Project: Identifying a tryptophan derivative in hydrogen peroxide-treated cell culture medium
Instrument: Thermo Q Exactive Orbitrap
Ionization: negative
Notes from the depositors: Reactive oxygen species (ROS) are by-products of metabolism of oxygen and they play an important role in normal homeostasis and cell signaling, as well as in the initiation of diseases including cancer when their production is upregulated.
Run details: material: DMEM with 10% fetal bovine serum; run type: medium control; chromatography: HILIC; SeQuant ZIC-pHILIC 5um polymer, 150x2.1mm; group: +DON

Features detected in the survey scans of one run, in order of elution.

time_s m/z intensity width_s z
949 391.051 1.1e5 14 1
949 386.034 4.3e4 14 1
949 389.044 2.7e4 11 1
949 387.031 1.9e4 12 -
950 129.018 2.1e4 21 -
954 152.926 5.4e4 205 -
957 238.870 1.8e4 13 -
959 237.871 1.7e4 14 -
960 94.992 1.3e5 86 -
960 240.870 2.5e4 14 -
964 174.954 7.0e4 22 -
966 91.039 7.8e4 26 -
967 122.035 3.8e4 24 -
967 148.051 2.9e4 24 -
967 188.954 2.1e4 74 -
970 114.935 9.6e4 15 -
970 91.039 7.9e4 11 -
972 94.992 1.4e5 15 -
972 83.024 1.1e5 55 -
977 108.019 1.7e4 15 -
978 93.018 4.9e4 19 -
979 145.051 4.7e4 22 -
979 131.035 4.4e4 18 -
979 163.062 4.0e4 25 -
979 157.051 2.1e4 17 -
979 118.040 1.8e4 22 -
981 107.035 1.8e5 22 -
982 174.954 8.7e4 75 -
988 94.963 4.7e4 14 -
989 91.005 2.0e4 15 -
992 91.039 7.7e4 17 -
995 93.018 5.0e4 17 -
995 216.919 3.1e4 39 -
996 194.939 4.9e4 166 -
997 143.915 1.7e4 86 -
999 94.996 5.3e4 30 -
999 94.963 4.6e4 22 -
1004 276.932 2.2e4 356 -
1004 292.892 1.8e4 312 -
1006 94.997 5.0e4 37 -
